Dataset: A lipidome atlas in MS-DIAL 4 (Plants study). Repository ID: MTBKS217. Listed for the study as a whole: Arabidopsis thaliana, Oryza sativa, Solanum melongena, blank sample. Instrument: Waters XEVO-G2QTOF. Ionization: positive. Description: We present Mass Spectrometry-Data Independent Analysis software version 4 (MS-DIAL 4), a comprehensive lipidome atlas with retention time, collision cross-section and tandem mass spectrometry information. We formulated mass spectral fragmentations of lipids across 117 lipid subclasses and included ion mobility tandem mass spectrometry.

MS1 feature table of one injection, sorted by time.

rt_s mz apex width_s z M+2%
237 1539.1156 5.5e4 7 - -
237 959.6478 4.0e4 13 - -
237 589.4808 7.8e3 13 - -
237 1510.0970 3.1e3 22 - -
239 782.5671 2.1e6 9 1 13
239 1496.0657 3.2e4 9 1 -
239 744.5513 3.1e4 9 1 12
239 1470.0541 2.3e4 7 1 39
239 1505.0676 7.7e3 9 - -
239 840.6192 6.3e3 9 - -
239 724.5170 6.0e3 7 - -
239 1529.0755 5.9e3 9 - -
239 1533.0900 5.0e3 11 - -
239 1461.0179 3.8e3 9 - -
239 1531.0709 2.8e3 13 - -
241 794.5761 8.6e5 7 - -
241 714.5048 6.8e5 7 1 11
241 796.5832 1.2e5 7 1 3
241 1429.0104 4.2e4 9 - -
241 1491.0505 3.6e4 7 - -
241 1493.0592 1.5e4 9 - -
241 1517.0656 1.1e4 7 - -
241 1444.0412 4.6e3 17 1 -
244 740.5218 4.2e5 11 1 -
244 766.5574 1.1e5 6 1 -
244 704.5211 7.7e4 9 1 -
244 732.5516 6.6e4 6 1 -
244 577.5164 2.7e4 11 1 -
244 749.5311 2.5e4 6 1 11
244 1480.0418 2.3e4 7 - -
244 947.6496 7.4e3 6 - -
244 1483.0569 4.6e3 15 - -
246 934.6453 4.6e5 11 1 -
246 808.5829 5.5e4 8 - -
246 578.5176 4.3e3 13 - -
246 880.5856 3.0e3 6 - -
248 758.3680 7.3e3 15 1 -
248 1520.1453 6.1e3 6 - -
248 392.7745 4.4e3 22 - -
248 690.5046 4.4e3 6 - -
250 758.5689 3.2e6 9 1 12
250 1516.1327 1.4e5 8 - -
250 816.6239 1.1e4 9 - -
250 760.4861 8.5e3 9 - -
250 759.4558 7.4e3 20 - -
250 730.5414 6.2e3 15 1 -
252 770.5763 2.9e5 9 1 -
252 1475.0904 3.7e4 7 - -
252 758.4774 2.4e4 17 - -
252 1469.0604 1.4e4 16 - -
252 728.5217 8.2e3 7 - -
252 1542.1439 6.0e3 9 1 -
252 868.6410 3.9e3 13 - -
252 809.5610 3.1e3 7 - -
252 792.5748 3.0e3 11 1 -
254 716.5211 8.9e5 7 1 11
254 796.5902 1.9e5 7 1 15
254 960.6590 8.3e4 7 1 18
254 1495.0751 1.4e4 11 - -
254 746.5702 8.8e3 19 - -
254 919.5517 6.1e3 9 1 -
254 554.5114 4.7e3 13 1 -
257 439.4495 1.7e4 6 - -
257 767.5590 7.3e3 11 - -
257 706.5345 6.7e3 8 - -
257 1458.0455 5.3e3 11 1 -
257 965.6115 3.6e3 9 - -
259 784.5824 9.6e5 11 1 13
259 413.3762 1.0e5 8 - -
259 842.6354 7.8e3 13 1 -
259 1526.1039 5.0e3 13 1 -
259 923.5156 4.4e3 15 - -
261 936.6599 1.6e5 8 - -
261 630.5079 1.4e5 6 1 10
261 810.5964 4.8e4 8 1 -
261 734.5670 3.7e4 8 1 -
261 826.5889 4.0e3 13 - -
263 742.5356 1.9e5 10 1 12
263 812.6121 4.9e4 8 1 12
263 430.3786 3.3e4 6 - -
263 431.3854 2.7e4 6 - -
263 748.5830 2.5e4 13 - -
263 429.3716 2.0e4 8 - -
263 732.5509 1.6e4 8 1 -
263 769.5594 1.1e4 10 - -
263 445.3670 7.6e3 6 - -
263 776.6042 6.2e3 6 - -
263 421.4385 4.4e3 13 - -
263 613.4819 4.2e3 8 - -
263 551.4229 3.4e3 10 - -
265 760.5824 5.0e5 9 1 12
265 772.5886 2.0e5 9 1 27
265 868.6534 1.9e4 9 1 -
265 730.5353 1.5e4 9 1 -
267 437.4338 3.6e3 9 - -
269 962.6760 1.8e4 11 - -
272 907.5197 1.0e6 8 1 39
272 906.5109 2.7e4 13 - -
272 909.4065 7.2e3 8 - -
272 568.4259 3.6e3 11 - -
